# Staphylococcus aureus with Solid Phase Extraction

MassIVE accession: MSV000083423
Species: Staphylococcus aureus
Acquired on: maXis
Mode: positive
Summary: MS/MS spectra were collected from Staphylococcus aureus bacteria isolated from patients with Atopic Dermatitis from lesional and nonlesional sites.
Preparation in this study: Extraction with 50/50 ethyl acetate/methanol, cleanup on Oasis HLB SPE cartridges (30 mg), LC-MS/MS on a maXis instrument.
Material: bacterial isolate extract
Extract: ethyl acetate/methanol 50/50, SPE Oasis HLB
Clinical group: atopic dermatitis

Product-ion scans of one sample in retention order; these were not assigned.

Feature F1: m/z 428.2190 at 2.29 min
above 30% of base peak at m/z 217.1171,269.1091,314.1714,266.1270,380.1768,397.1516,236.1254,208.1114,308.2008,314.1293.
10-30% at m/z 363.1749,324.6524,136.0768,199.1102,235.1120,98.0590,187.0671,247.0822.

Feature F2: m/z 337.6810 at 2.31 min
above 30% of base peak at m/z 244.1283,171.1133,143.1163.
10-30% at m/z 233.1285,136.0790,116.0729,261.1214,233.1654,147.0729.
below 10% at m/z 330.1746,102.0568,228.1097,299.2134,172.1139,184.1470,261.1609,84.0475,236.1688.

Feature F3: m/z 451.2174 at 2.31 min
above 30% of base peak at m/z 279.1318,217.1241,280.1357,110.0719,268.1664.
10-30% at m/z 116.0750,318.2905,288.1124,143.1228,185.0986,368.1496,442.2945,370.1747,265.1374,322.9965,426.2728,433.2095,410.1996.

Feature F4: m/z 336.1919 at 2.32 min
above 30% of base peak at m/z 244.1307,143.1180,171.1107.
10-30% at m/z 147.0772,245.1386.
below 10% at m/z 233.1250,227.0975,268.1707,197.1268,275.0656,130.0523,128.0743,116.0711,129.1042,236.1465,226.1589,261.1216,172.1145.

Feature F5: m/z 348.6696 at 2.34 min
above 30% of base peak at m/z 143.1151,171.1091,244.1253.
10-30% at m/z 203.1188,323.1252,216.0565,159.0937,169.0554,110.0727,301.1100,191.0428,171.0850,330.1922,244.0929,143.0734,249.1399,216.0392,266.1155.

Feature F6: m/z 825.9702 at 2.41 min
above 30% of base peak at m/z 825.9639.
10-30% at m/z 693.9493,321.9409.
below 10% at m/z 469.9138,245.8808,581.9472,230.1121,237.9568,556.2407,315.1128,584.9163,694.9608,423.2068,321.2233,353.1715,448.0430,776.0031,264.8820.

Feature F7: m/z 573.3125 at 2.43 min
above 30% of base peak at m/z 573.3143.
10-30% at m/z 197.1040.
below 10% at m/z 323.1775,500.2267,414.2346,169.0959,245.1262,295.1443,363.1804,171.0687,170.1079,321.1448,311.1416,217.1216,416.1973,205.1208,286.1836,414.8177.

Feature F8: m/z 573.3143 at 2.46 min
above 30% of base peak at m/z 573.3133.
10-30% at m/z 245.1219,217.1337,556.3020,442.2343,462.2246.
below 10% at m/z 476.2341,303.1523,430.2376,571.2468,234.0970,458.2316,218.1066,314.1252,531.2767,347.0037,279.1711,458.2765.

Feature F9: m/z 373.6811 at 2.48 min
above 30% of base peak at m/z 244.1626,259.0758,167.0826.
10-30% at m/z 195.0771,217.1250,245.1311,170.0566,131.0883,245.1655.
below 10% at m/z 264.1292,217.0895,271.9750,341.6829,247.9416,211.1472,101.1097,147.1036,132.1075.

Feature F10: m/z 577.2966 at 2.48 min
above 30% of base peak at m/z 577.3016,316.1843,229.1503,181.1017,300.1589,292.1307.
10-30% at m/z 169.1171,286.1769,200.1201,335.1837,525.3705,314.1743,188.0018,217.1237,312.0881,203.0961,217.0763,368.1986.

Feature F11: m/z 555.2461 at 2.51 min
above 30% of base peak at m/z 245.1157.
10-30% at m/z 244.1335,246.1122,156.0809,136.0738,247.0981,283.1393,343.1721,231.1105,478.2885,363.1853.
below 10% at m/z 555.2435,314.1714,529.3434,300.1532,316.1787,426.1222,311.1460.

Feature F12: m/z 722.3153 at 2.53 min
above 30% of base peak at m/z 428.2121,722.3173,331.1614,429.2187.
10-30% at m/z 720.4149,328.1526,226.1285,323.1645,311.1496,511.1868,447.1572,290.1561,473.1288,449.9825,295.1194,430.2261,168.1283.
below 10% at m/z 440.2456.

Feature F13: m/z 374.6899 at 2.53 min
above 30% of base peak at m/z 244.1663,217.1331,215.0832,185.0895.
10-30% at m/z 243.0811,244.1391,167.0775,284.0935,233.0990,211.1465,245.1777,340.1402,332.1164,246.1847,216.0321,226.1531,201.0688,129.0988.

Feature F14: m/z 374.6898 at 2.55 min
above 30% of base peak at m/z 244.1673,233.0996,167.0835,243.0815,215.0844,102.0544.
10-30% at m/z 129.1052,226.1550,207.1239,261.0930,185.0930,245.1512,323.6695,245.1235,86.0696,245.1866,258.1316,177.0888.

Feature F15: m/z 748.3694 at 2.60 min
above 30% of base peak at m/z 748.3665,244.1667.
10-30% at m/z 204.0940,358.1514,675.3896,356.1890,185.0839,559.6193,330.0898,565.9742,233.0969,254.1414,465.1893,617.3227,488.2800,227.1046,547.9540,701.0543.

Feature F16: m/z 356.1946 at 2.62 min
above 30% of base peak at m/z 356.1954.
10-30% at m/z 271.1401,331.2161,173.1297,323.1674,148.0327,280.1127,213.1613,163.0280,272.1413.
below 10% at m/z 185.0279,326.7118,244.1169,169.1292,292.9620,257.1535,218.0826,229.1523.

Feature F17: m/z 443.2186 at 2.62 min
above 30% of base peak at m/z 233.1272.
10-30% at m/z 116.0690,211.1437.
below 10% at m/z 251.1399,234.1317,244.1348,185.1612,356.1642,441.2414,249.1264,110.0674,157.1304,216.1466,138.0641,327.2148,215.1485,248.1301,116.0511.

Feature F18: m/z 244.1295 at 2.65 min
above 30% of base peak at m/z 120.0822,217.1301,155.0538,240.0863,98.0570,240.0443,244.1262,172.1148.
10-30% at m/z 223.0389,154.0714.

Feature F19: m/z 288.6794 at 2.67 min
above 30% of base peak at m/z 116.0723,251.1535,110.0707.
10-30% at m/z 223.1561,224.1610.
below 10% at m/z 86.0933,178.1266,117.0740,238.1631,229.1550,252.1516,138.0658,151.0924,229.1345,257.2429.

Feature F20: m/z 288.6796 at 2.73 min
above 30% of base peak at m/z 116.0709,251.1505,110.0714.
10-30% at m/z 223.1550.
below 10% at m/z 117.0747,252.1516,178.1329,86.0969,224.1578,183.1485,206.1270.

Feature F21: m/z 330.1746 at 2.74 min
above 30% of base peak at m/z 245.1151,273.1586,171.1170,227.1072,148.0611.
10-30% at m/z 268.1642,102.0543,217.1305,246.1142,130.0479,274.1600,116.0604,296.0642,143.1182,228.1061,129.0865,172.1167,218.1393.

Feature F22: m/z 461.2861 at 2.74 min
above 30% of base peak at m/z 461.2834,251.1523,229.1533,223.1548,224.1567.
10-30% at m/z 459.2608,178.1312,169.1366,201.0864,171.1094,252.1479,149.0933,360.1868,110.0721,170.1353,239.1986,360.2150,396.1897.

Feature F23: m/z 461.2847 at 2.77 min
above 30% of base peak at m/z 461.2896,251.1497.
10-30% at m/z 223.1560,263.1379,197.1272,459.2622,229.1492,178.1389,360.1895,211.1439,183.1516.
below 10% at m/z 267.1068,435.2967,269.1123,110.0717,306.2189,433.2837,101.0698.

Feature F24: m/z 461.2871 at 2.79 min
above 30% of base peak at m/z 461.2829,251.1488,223.1544,263.1381.
10-30% at m/z 360.1911,197.1234,459.2563,252.1549,110.0714.
below 10% at m/z 230.1515,229.1613,206.1349,276.1385,217.1204,234.1247,433.2909,169.1411,226.1124.

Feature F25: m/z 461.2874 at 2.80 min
above 30% of base peak at m/z 461.2872,251.1534,459.2571.
10-30% at m/z 223.1514,360.1942,178.1342,110.0712,433.2932,197.1245,264.1444,263.1479.
below 10% at m/z 421.2062,252.1568,217.1187,315.1441,207.1362,243.1399,183.1449.

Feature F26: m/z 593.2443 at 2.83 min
above 30% of base peak at m/z 593.2370.
10-30% at m/z 288.1194,267.1104,591.3214.
below 10% at m/z 418.1716,355.1214,556.2036,352.1240,537.8857,437.1795,463.2426,314.1738,150.0296,213.1273,213.0196,209.1378,325.1906,263.1295.

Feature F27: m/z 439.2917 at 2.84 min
above 30% of base peak at m/z 439.2955,326.2017,229.1570.
10-30% at m/z 215.1385,211.1424,308.2109,419.0450,215.1184,168.1196,212.9458,308.1829,338.0251,230.1585,212.1457,327.2164,183.1473,228.1402,98.0616.

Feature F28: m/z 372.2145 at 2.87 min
above 30% of base peak at m/z 230.1134,286.1598,297.6739,256.1380,213.0851,244.1390,159.1125,213.1656,287.1684,188.0694,170.1125,84.0443,133.0627,212.0973,132.0854,186.1150,214.1288,183.1522.

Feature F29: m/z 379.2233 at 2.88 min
above 30% of base peak at m/z 229.1556,297.1852,201.1220,213.1632,183.1457,377.2440,300.1829,212.1015,355.1974,230.1545,249.1280.
10-30% at m/z 189.0702,261.1531,90.0604,278.1593,244.1240,110.0708,124.0773.

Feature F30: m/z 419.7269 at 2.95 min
above 30% of base peak at m/z 230.1136.
10-30% at m/z 365.2173,231.1144,337.2253.
below 10% at m/z 245.1287,252.1307,213.0875,183.1492,366.2104,240.1778,217.1314,399.2017,155.0815,235.1451,263.1357,116.0667,133.0573,195.1113.

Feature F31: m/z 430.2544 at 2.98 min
above 30% of base peak at m/z 217.1378,245.1276,216.1214,230.1158.
10-30% at m/z 359.2073,87.0973,213.0888,167.1160,254.0728,129.1038,159.0696,347.1994,183.1082,386.7182,399.2042,245.0850,302.1390,406.1924.

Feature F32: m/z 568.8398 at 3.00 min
above 30% of base peak at m/z 230.1144.
10-30% at m/z 231.1220,229.1584.
below 10% at m/z 129.1047,213.0874,226.1221,214.0902,339.2186,339.1959,468.2462,235.1384,211.1303,116.0724,232.1275,423.6752,364.1743,330.1796,240.1662.

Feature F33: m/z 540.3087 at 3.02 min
above 30% of base peak at m/z 215.1383,200.1373,228.1340.
10-30% at m/z 316.1901,216.1409.
below 10% at m/z 325.1887,308.1998,183.1534,230.1162,155.1214,312.1951,183.1119,195.1116,229.1297,410.2420,201.1383,326.2004,391.2402.

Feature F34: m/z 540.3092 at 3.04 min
above 30% of base peak at m/z 215.1388,200.1390.
10-30% at m/z 228.1336,308.1964.
below 10% at m/z 216.1423,183.1118,316.1852,391.2347,195.1132,325.1879,294.1796,409.2467,211.1455,422.2359,537.3015,183.1473,229.1379,169.1333.

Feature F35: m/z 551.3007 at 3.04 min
above 30% of base peak at m/z 228.1326,200.1397,326.2090,437.7391,215.1430,250.1231.
10-30% at m/z 229.1572,327.2082,551.3079,229.1331,183.1113,389.2023.
below 10% at m/z 251.1167,434.2451,308.2072,438.2366,266.1431,380.1542.

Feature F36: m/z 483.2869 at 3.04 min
above 30% of base peak at m/z 215.1402.
10-30% at m/z 216.1452.
below 10% at m/z 316.1876,211.1408,317.1931,272.1572,217.1357,308.1931,440.2484,167.0786,212.1381,267.1699,309.1911,409.2406,210.0866,298.1082,213.1091,184.1483.

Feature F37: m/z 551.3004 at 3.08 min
above 30% of base peak at m/z 326.2082,228.1355,200.1374,229.1573.
10-30% at m/z 183.1133,551.2953,215.1366,250.1279,327.2118,325.1876,438.2458,228.1033,201.1433.
below 10% at m/z 294.1365,512.7823,244.1305,248.9244,222.1250.

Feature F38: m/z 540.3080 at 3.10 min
above 30% of base peak at m/z 215.1390,200.1395,228.1339,316.1893.
10-30% at m/z 216.1442.
below 10% at m/z 537.3068,427.2499,417.7385,167.1173,229.1341,183.1145,308.2025,201.1352,168.1169,193.1296,391.2407,169.1402,440.2480.

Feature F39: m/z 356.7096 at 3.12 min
above 30% of base peak at m/z 229.1556.
10-30% at m/z 240.1512,132.1034,227.1732,183.1168,230.1572.
below 10% at m/z 169.1136,224.1436,199.1775,197.1424,269.1502,212.1507,250.1660,211.1434,180.0796,320.2026,81.0178,292.1399.

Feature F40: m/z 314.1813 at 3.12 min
above 30% of base peak at m/z 217.1359,245.1273,218.1344.
10-30% at m/z 86.1009,245.0824,285.1417,222.8815,280.1330,230.1592,167.1171,215.0970,229.1614,149.0510,286.1713,300.1971,246.1261.
below 10% at m/z 273.2159.

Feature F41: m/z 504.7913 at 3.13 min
above 30% of base peak at m/z 230.1128.
10-30% at m/z 231.1145,226.1186,339.2060,232.1242,289.1589.
below 10% at m/z 229.1562,325.1826,213.0844,242.1393,245.1249,264.2097,215.1364,329.1914,197.1259,247.0842,204.1332,115.0918.

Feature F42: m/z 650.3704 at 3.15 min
above 30% of base peak at m/z 230.1127.
10-30% at m/z 231.1158,428.2183,536.2508.
below 10% at m/z 266.1269,339.1976,468.2472,235.1210,226.1163,331.1662,393.1726,227.1204,373.2198,244.1238,295.1792,391.2397,335.1822,405.2055.

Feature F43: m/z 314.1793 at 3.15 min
above 30% of base peak at m/z 217.1327,245.1326.
10-30% at m/z 131.0503,314.1767,298.1437,268.0670,229.1490,274.1518,189.0712,312.3051,246.1279,120.0811.
below 10% at m/z 260.1867,217.7908,218.1446,245.0988.

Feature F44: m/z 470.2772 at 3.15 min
above 30% of base peak at m/z 229.1564.
below 10% at m/z 245.1252,217.1308,239.1513,230.1574,219.1084,470.2718,410.2600,205.0908,340.1324,232.1141,351.1264,132.1016,155.0799,200.1269,201.1406,251.1136,129.1042.

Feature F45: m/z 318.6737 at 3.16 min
above 30% of base peak at m/z 116.0709,261.1594.
10-30% at m/z 233.1296,261.1171,233.1636,117.0723,279.1319.
below 10% at m/z 216.1164,121.0873,120.0801,172.1211,93.0667,120.0595,229.1312,247.1492,225.0993,136.0831,156.0469.

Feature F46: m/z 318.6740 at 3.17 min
above 30% of base peak at m/z 116.0715,233.1296.
10-30% at m/z 261.1576,233.1663,261.1270,120.0796.
below 10% at m/z 117.0717,234.1649,137.0735,195.1035,202.1239,211.1495,299.0611,303.2939,136.0777,166.1201,213.0101,246.1086.

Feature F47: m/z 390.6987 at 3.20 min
above 30% of base peak at m/z 171.1105,143.1179.
10-30% at m/z 172.1034,310.1473,173.0897,199.1764,285.1160,149.0219,118.0887,122.0210,91.0552,382.1913,227.1687,306.1053,212.0890,344.1792,270.1536,193.0840.

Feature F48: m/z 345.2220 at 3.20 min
above 30% of base peak at m/z 116.0722,251.1508,229.1507.
10-30% at m/z 234.1198,223.1523,86.0968,178.1323,169.0747,132.1048,166.0620,188.0851,198.0851,138.0708,204.1441.
below 10% at m/z 211.1409,117.0769,183.1513,233.1376.

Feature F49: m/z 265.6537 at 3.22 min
above 30% of base peak at m/z 127.0870,155.0797,86.0955,245.1290,256.1426,217.1347,132.1050.
10-30% at m/z 120.0760,151.0496,115.0830,177.1606,234.1329,156.0785,172.1075,137.0780,163.0004,186.1002,206.0127.

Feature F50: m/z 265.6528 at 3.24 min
above 30% of base peak at m/z 86.0955,155.0869,127.0853.
10-30% at m/z 217.1311,132.0988,156.0872,222.0890,256.1431,229.1562,112.0992,113.9643,120.0816,179.0630,261.1295,245.1283,199.1173,172.1093.
below 10% at m/z 86.0629.

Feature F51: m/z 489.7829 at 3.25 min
above 30% of base peak at m/z 326.2058,229.1545.
10-30% at m/z 201.1237,226.1176,340.1585,327.2117,173.1285,453.2456,203.1023.
below 10% at m/z 116.0702,312.1646,126.0573,198.0883,227.1177,323.1320,174.1355,226.0764,425.2515.

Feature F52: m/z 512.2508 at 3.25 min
above 30% of base peak at m/z 173.1281.
10-30% at m/z 229.1558,217.1370,201.1049,359.2080,383.2233,213.0856,233.1025,201.1228,245.1153,156.0882,213.1775,230.1166,136.0710,215.1371,479.2554,226.1161,357.1759.

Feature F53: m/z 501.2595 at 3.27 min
above 30% of base peak at m/z 230.1150.
10-30% at m/z 215.1399,173.1279,231.1196,201.1244.
below 10% at m/z 340.1646,183.1483,204.1355,454.2545,233.1307,133.0603,229.1541,137.0841,337.2237,391.1710,226.1223,261.1254,323.2137.

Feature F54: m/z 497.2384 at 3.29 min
above 30% of base peak at m/z 116.0708.
10-30% at m/z 117.0754,233.1311,230.0780,376.1910,136.0780,358.1390,185.0589,261.1219,231.0780.
below 10% at m/z 281.1482,230.1264,489.2766,328.1346,377.1893,181.0943,478.1907,247.1069.

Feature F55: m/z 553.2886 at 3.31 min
above 30% of base peak at m/z 230.1138,116.0696.
10-30% at m/z 263.1387,231.1137,183.1513,235.1417,365.2186,337.2201,376.1902.
below 10% at m/z 233.1299,245.1283,213.0860,217.1341,261.1222,279.1313,507.2567,136.0764,264.1461.

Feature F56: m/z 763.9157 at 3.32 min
above 30% of base peak at m/z 340.1665,215.1387,173.1312,198.1226,763.9112,226.1186,567.2849,632.3345,653.3604,453.2493,588.3102.
10-30% at m/z 260.1492,534.2669,229.1498,174.1282,216.1390,423.2522,663.8525.

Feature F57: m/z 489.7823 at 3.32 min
above 30% of base peak at m/z 326.2069,229.1545.
10-30% at m/z 226.1192,263.1353,470.2597,106.0510,246.1309,453.2463,327.2091,217.1332,425.2543,245.1141,198.1154,245.1304,244.1262,86.0962,340.1518,199.1434.

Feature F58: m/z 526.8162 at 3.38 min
above 30% of base peak at m/z 229.1545,526.8146.
10-30% at m/z 230.1554,169.1358,199.1451,171.1513.
below 10% at m/z 425.2056,171.1141,185.1308,425.7099,284.1951,337.1901,336.2027,302.1490,245.1127,155.0798,229.1013,430.2582.

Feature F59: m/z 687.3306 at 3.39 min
above 30% of base peak at m/z 229.1557,440.2530.
10-30% at m/z 685.3672,230.1610,217.0832,212.1023,441.2600,288.1170,678.8264,619.2709.
below 10% at m/z 189.0881,213.1195,385.2507,687.3207,343.2082,216.1367,668.3514,419.1528.

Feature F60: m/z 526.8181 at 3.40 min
above 30% of base peak at m/z 229.1536,526.8185.
10-30% at m/z 199.1435,171.1085,397.2820,171.1494,425.2043.
below 10% at m/z 230.1580,197.1278,86.0980,425.7121,442.2633,116.0713,183.1454,336.1991,365.2248,240.1552,442.2328.

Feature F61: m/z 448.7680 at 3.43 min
above 30% of base peak at m/z 116.0723,199.1410,171.1474.
10-30% at m/z 167.1196,120.0853,344.1931,244.1242,86.1013,159.0790,399.2115,264.1155,332.1448,235.1231,342.1827,202.1248,278.1496,215.1342,324.1899.

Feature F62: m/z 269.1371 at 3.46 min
above 30% of base peak at m/z 269.1342.
10-30% at m/z 100.1117,189.1536.
below 10% at m/z 251.2061,265.7600.

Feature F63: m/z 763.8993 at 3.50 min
above 30% of base peak at m/z 244.1305.
10-30% at m/z 245.1332,337.2218,507.2701.
below 10% at m/z 183.1521,656.3164,235.1416,365.2249,357.2036,360.1973,366.2197,147.0732,217.1338,300.1187,439.2490,508.2574,338.2308,282.1211.

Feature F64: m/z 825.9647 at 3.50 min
above 30% of base peak at m/z 825.9647,581.9192.
10-30% at m/z 693.9351,229.1553,278.9655,407.6765,614.7121,449.9124,211.1528.
below 10% at m/z 578.9791,267.1310,799.8099,531.9404,731.3553,272.9332,198.1225,245.8901,263.9211.

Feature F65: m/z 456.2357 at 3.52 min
above 30% of base peak at m/z 235.1449,263.1404,136.0772.
10-30% at m/z 264.1461,285.1195,236.1535,292.1250.
below 10% at m/z 430.8491,119.0503,246.1312,383.2167,361.1388,192.0843,406.2158,301.1444,334.1380,267.1459,276.1380.

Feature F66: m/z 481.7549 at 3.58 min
above 30% of base peak at m/z 120.0814,223.1075,171.1122,245.1291.
10-30% at m/z 326.1676,227.1055,217.1333,199.1042,471.2194.
below 10% at m/z 224.1135,322.1709,218.1355,268.1623,229.1496,269.1725,374.1604,76.0418,473.2573.

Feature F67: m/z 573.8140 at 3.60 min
above 30% of base peak at m/z 199.1420,171.1501,474.7431,229.1537,344.1847.
10-30% at m/z 473.2790,480.2664,172.1510,230.1562,245.1267,358.2014,200.1504,228.1331,126.0504,321.1049,338.0407,573.8088,199.1009.

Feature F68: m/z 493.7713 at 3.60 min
above 30% of base peak at m/z 116.0690,263.1403.
10-30% at m/z 337.2256,235.1440,217.1302.
below 10% at m/z 245.1291,399.2097,365.2128,236.1435,252.1342,117.0757,383.2339,246.1269,199.1439,156.0869,264.1501,379.7030,136.0775.

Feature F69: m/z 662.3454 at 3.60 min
above 30% of base peak at m/z 230.1150,173.1299,244.1292,255.1753.
10-30% at m/z 300.1926,301.2008,463.2331,263.1425,603.3591,439.1929,217.1114,357.1868,276.1656,227.1709,338.2066,185.0908,201.1298,647.3217.

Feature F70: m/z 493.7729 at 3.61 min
above 30% of base peak at m/z 116.0707,263.1394.
10-30% at m/z 235.1452,337.2196,217.1343,229.1552.
below 10% at m/z 199.1426,245.1318,383.2233,399.1967,338.2225,436.7245,155.0850,480.2744,365.2263,366.2218,183.1482,360.2003.

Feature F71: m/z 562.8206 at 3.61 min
above 30% of base peak at m/z 344.1798,230.1150,118.0867,227.1029.
10-30% at m/z 199.1453,229.1505,246.1371,231.1172,199.1118,289.1484,245.1241,229.1185,345.1772,217.1319,199.0904,326.1781,358.2103,228.1062.

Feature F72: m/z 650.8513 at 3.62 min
above 30% of base peak at m/z 230.1128.
10-30% at m/z 245.1293,300.1785,231.1162,173.1261,365.2175,201.1247,183.1484,213.0892,338.2268,595.3082,594.3461,252.1319,337.2295,218.1317,255.1700,311.1891,358.1760.

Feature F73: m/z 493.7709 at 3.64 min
above 30% of base peak at m/z 116.0720.
10-30% at m/z 235.1386,263.1416,252.1308,217.1330.
below 10% at m/z 480.2867,136.0779,171.1493,365.2257,245.1296,99.9658,229.1509,389.2218,338.2201,213.1577,399.2142,264.1417,228.1530.

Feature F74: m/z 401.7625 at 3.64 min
above 30% of base peak at m/z 229.1559,250.1035.
10-30% at m/z 365.2339,251.1488,183.1420,287.6872,132.1087,116.0688,344.9601,221.0920,117.0682,178.1367,230.1474,229.1307,234.0667,330.1968,266.1304,274.9453.
